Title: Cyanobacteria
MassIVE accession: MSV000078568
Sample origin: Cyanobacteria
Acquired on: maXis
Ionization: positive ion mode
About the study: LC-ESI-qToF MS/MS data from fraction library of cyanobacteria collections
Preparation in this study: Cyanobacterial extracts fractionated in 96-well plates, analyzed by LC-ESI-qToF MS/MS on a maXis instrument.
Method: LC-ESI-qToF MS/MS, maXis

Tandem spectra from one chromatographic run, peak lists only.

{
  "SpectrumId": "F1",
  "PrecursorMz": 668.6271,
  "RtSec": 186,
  "m_z": [422.189, 632.310, 339.152, 417.231, 585.252, 423.192, 288.109, 295.126, 340.153, 329.176, 434.216, 318.060, 325.139, 550.267],
  "height": [100, 88, 79, 47, 46, 41, 41, 32, 32, 26, 26, 25, 25, 24]
}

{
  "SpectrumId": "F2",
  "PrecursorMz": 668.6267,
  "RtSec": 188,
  "m_z": [339.147, 632.311, 330.196, 422.184, 191.106, 300.152, 331.191, 288.138, 633.318, 281.110, 328.189, 163.079, 359.216, 322.078],
  "height": [100, 99, 95, 87, 57, 56, 54, 48, 47, 44, 43, 41, 41, 40]
}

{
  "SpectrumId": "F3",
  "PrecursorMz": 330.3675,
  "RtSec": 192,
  "m_z": [328.099, 328.186, 107.079, 239.141, 119.085, 296.122, 297.127, 118.023, 290.137, 192.023, 328.047, 210.092, 285.211, 95.083],
  "height": [100, 52, 33, 31, 29, 29, 26, 22, 22, 22, 22, 21, 20, 20]
}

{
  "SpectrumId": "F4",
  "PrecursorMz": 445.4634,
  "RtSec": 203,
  "m_z": [443.065, 125.014, 246.107, 198.005, 122.097, 192.034, 426.161, 197.124, 107.084, 410.143, 329.206, 359.046, 410.062, 169.107],
  "height": [100, 62, 45, 39, 39, 39, 37, 36, 35, 35, 35, 35, 35, 34]
}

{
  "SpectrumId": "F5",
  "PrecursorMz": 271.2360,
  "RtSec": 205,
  "m_z": [105.070, 131.086, 231.171, 269.070, 205.049, 91.055, 119.085, 163.145, 174.098, 162.977, 175.105, 222.056, 138.093, 231.046],
  "height": [100, 89, 57, 56, 52, 40, 39, 39, 39, 36, 36, 35, 34, 34]
}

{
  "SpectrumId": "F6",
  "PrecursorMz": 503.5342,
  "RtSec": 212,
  "m_z": [255.153, 329.154, 387.198, 197.115, 501.126, 198.120, 357.222, 129.068, 330.157, 215.127, 116.060, 322.087, 324.088, 182.072],
  "height": [100, 97, 41, 32, 32, 32, 31, 31, 30, 27, 27, 26, 24, 22]
}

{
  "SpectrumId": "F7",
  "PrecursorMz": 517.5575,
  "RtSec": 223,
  "m_z": [343.173, 401.212, 381.260, 443.227, 197.111, 255.158, 378.248, 292.094, 152.070, 256.155, 174.086, 257.107, 441.485, 438.060],
  "height": [100, 65, 65, 60, 59, 48, 36, 34, 34, 33, 29, 27, 27, 26]
}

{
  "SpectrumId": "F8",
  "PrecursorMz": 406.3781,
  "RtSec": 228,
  "m_z": [326.099, 328.115, 404.247, 404.141, 325.168, 329.119, 176.119, 241.098, 327.103, 177.118, 199.152, 331.079, 111.092, 178.112],
  "height": [100, 53, 37, 30, 30, 26, 23, 23, 23, 22, 22, 22, 22, 21]
}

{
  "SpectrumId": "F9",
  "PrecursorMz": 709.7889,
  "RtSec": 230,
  "m_z": [254.029, 331.115, 484.147, 146.104, 259.173, 354.059, 533.077, 199.199, 309.124, 510.304, 621.245, 529.106, 574.132, 416.115],
  "height": [100, 77, 75, 74, 74, 71, 71, 67, 66, 66, 66, 63, 63, 62]
}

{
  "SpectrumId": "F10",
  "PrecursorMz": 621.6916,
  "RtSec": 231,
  "m_z": [518.011, 45.918, 165.072, 184.129, 357.080, 459.241, 619.178, 176.097, 290.173, 351.190, 504.099, 619.392, 517.156, 363.205],
  "height": [100, 92, 90, 89, 87, 84, 84, 82, 82, 82, 82, 82, 80, 77]
}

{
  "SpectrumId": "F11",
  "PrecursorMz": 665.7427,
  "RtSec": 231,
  "m_z": [577.016, 652.166, 325.136, 501.778, 464.158, 540.180, 586.914, 181.136, 389.228, 420.172, 138.093, 378.121, 223.059, 256.133],
  "height": [100, 74, 66, 66, 63, 63, 62, 60, 60, 60, 59, 59, 58, 58]
}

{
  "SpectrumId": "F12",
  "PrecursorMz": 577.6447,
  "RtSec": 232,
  "m_z": [119.081, 251.237, 432.655, 306.092, 373.935, 274.174, 125.062, 170.094, 231.097, 310.238, 319.243, 123.078, 192.139, 528.488],
  "height": [100, 88, 88, 86, 83, 81, 80, 78, 78, 78, 78, 76, 76, 76]
}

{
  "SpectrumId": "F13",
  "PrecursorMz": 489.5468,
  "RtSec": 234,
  "m_z": [452.219, 180.102, 341.933, 188.111, 226.151, 474.125, 136.977, 220.124, 229.024, 481.236, 165.133, 192.032, 382.097, 113.093],
  "height": [100, 97, 92, 90, 90, 90, 88, 88, 88, 88, 86, 86, 85, 83]
}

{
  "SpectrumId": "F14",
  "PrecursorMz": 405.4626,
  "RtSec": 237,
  "m_z": [403.136, 318.067, 94.065, 374.090, 403.249, 332.086, 368.179, 297.200, 105.083, 130.094, 171.137, 176.039, 106.073, 149.014],
  "height": [100, 89, 78, 67, 50, 43, 41, 36, 36, 35, 33, 33, 32, 32]
}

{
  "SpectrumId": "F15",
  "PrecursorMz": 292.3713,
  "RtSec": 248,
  "m_z": [274.215, 275.218, 203.139, 131.085, 119.084, 185.131, 276.222, 128.060, 133.098, 173.129, 165.110, 95.061, 117.070, 110.069],
  "height": [100, 21, 14, 8, 7, 4, 4, 4, 4, 3, 3, 3, 3, 3]
}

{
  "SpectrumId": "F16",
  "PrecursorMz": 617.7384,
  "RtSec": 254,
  "m_z": [314.207, 326.209, 327.210, 315.212, 329.205, 314.278, 149.058, 328.204, 315.821, 306.200, 214.117, 256.997, 326.142, 141.128],
  "height": [100, 89, 27, 24, 10, 8, 6, 6, 6, 6, 6, 6, 6, 6]
}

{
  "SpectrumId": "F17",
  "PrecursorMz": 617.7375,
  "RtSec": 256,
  "m_z": [314.206, 326.208, 327.208, 315.208, 330.182, 379.139, 146.027, 205.104, 421.226, 616.151, 309.048, 275.223, 310.175, 483.224],
  "height": [100, 97, 30, 18, 14, 7, 6, 6, 6, 6, 6, 6, 6, 6]
}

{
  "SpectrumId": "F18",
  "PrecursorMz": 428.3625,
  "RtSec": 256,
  "m_z": [426.115, 426.146, 122.096, 131.081, 107.071, 314.209, 425.123, 170.069, 402.071, 307.179, 129.072, 177.028, 211.088, 122.939],
  "height": [100, 85, 61, 16, 15, 12, 12, 11, 11, 10, 10, 10, 9, 9]
}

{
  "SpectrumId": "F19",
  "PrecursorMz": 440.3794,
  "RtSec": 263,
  "m_z": [358.234, 359.237, 438.145, 360.241, 388.061, 438.093, 108.078, 330.200, 157.040, 136.110, 210.078, 174.102, 329.137, 176.098],
  "height": [100, 22, 20, 16, 12, 12, 10, 10, 9, 9, 9, 8, 8, 8]
}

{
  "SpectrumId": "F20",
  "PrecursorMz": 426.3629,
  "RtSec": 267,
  "m_z": [122.095, 424.118, 312.191, 313.197, 107.071, 394.117, 123.098, 198.057, 314.206, 424.018, 335.074, 169.107, 123.116, 374.697],
  "height": [100, 66, 27, 12, 10, 9, 9, 8, 7, 7, 7, 6, 6, 6]
}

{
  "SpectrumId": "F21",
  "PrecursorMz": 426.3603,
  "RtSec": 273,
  "m_z": [312.191, 424.121, 122.095, 313.193, 105.069, 133.102, 107.070, 314.212, 408.718, 220.937, 129.072, 206.079, 348.667, 392.021],
  "height": [100, 42, 25, 25, 17, 17, 15, 13, 12, 11, 11, 11, 11, 11]
}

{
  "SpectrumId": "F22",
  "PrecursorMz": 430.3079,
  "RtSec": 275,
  "m_z": [312.192, 122.096, 313.194, 428.146, 428.160, 428.098, 205.107, 94.067, 81.993, 314.200, 162.057, 397.091, 326.404, 155.094],
  "height": [100, 20, 17, 16, 16, 12, 8, 6, 5, 5, 4, 4, 4, 4]
}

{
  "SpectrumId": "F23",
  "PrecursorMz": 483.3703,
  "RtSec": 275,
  "m_z": [122.096, 139.084, 481.117, 480.128, 124.073, 113.013, 446.174, 171.055, 404.063, 143.092, 106.063, 321.236, 177.030, 91.057],
  "height": [100, 76, 72, 46, 38, 38, 36, 28, 28, 28, 26, 26, 25, 25]
}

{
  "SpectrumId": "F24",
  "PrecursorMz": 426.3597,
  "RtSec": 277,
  "m_z": [312.191, 122.095, 424.125, 313.192, 198.060, 424.177, 314.214, 287.056, 145.069, 410.026, 151.031, 101.018, 200.064, 414.065],
  "height": [100, 19, 15, 15, 13, 10, 8, 6, 6, 6, 6, 6, 5, 5]
}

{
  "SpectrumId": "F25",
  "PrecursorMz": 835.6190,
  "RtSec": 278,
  "m_z": [312.190, 430.092, 428.095, 432.093, 313.194, 431.095, 429.096, 205.103, 314.202, 428.036, 433.092, 498.543, 426.054, 556.158],
  "height": [100, 72, 36, 21, 21, 19, 11, 10, 10, 7, 7, 5, 5, 5]
}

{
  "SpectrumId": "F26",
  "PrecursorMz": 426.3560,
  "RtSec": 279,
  "m_z": [312.192, 313.193, 122.094, 424.130, 314.208, 198.057, 205.104, 401.325, 195.112, 401.110, 115.008, 424.172, 387.186, 348.170],
  "height": [100, 12, 9, 9, 7, 5, 4, 3, 3, 3, 3, 3, 3, 2]
}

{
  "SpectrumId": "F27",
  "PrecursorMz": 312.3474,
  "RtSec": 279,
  "m_z": [293.166, 149.063, 198.843, 229.998, 180.093, 180.983, 244.079, 250.962, 293.208, 296.110, 271.928, 176.081, 206.110, 310.062],
  "height": [100, 98, 98, 96, 95, 85, 84, 84, 84, 84, 82, 78, 76, 76]
}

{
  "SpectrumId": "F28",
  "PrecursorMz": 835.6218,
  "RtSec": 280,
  "m_z": [312.192, 430.094, 428.095, 313.194, 431.093, 432.090, 429.096, 428.041, 426.036, 314.200, 205.105, 350.163, 423.152, 433.095],
  "height": [100, 68, 50, 18, 16, 15, 12, 5, 5, 4, 4, 4, 4, 3]
}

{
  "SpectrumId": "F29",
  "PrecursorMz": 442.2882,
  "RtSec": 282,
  "m_z": [358.236, 440.168, 440.052, 359.239, 330.211, 439.129, 324.192, 408.105, 408.044, 406.089, 440.241, 179.045, 423.169, 372.142],
  "height": [100, 71, 69, 41, 37, 34, 32, 28, 27, 26, 23, 22, 22, 22]
}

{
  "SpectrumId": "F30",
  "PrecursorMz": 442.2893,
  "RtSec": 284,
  "m_z": [440.053, 440.135, 440.159, 136.111, 440.092, 358.237, 406.102, 117.065, 189.043, 423.057, 424.150, 425.906, 427.176, 210.082],
  "height": [100, 50, 46, 45, 43, 35, 30, 30, 29, 28, 28, 27, 27, 26]
}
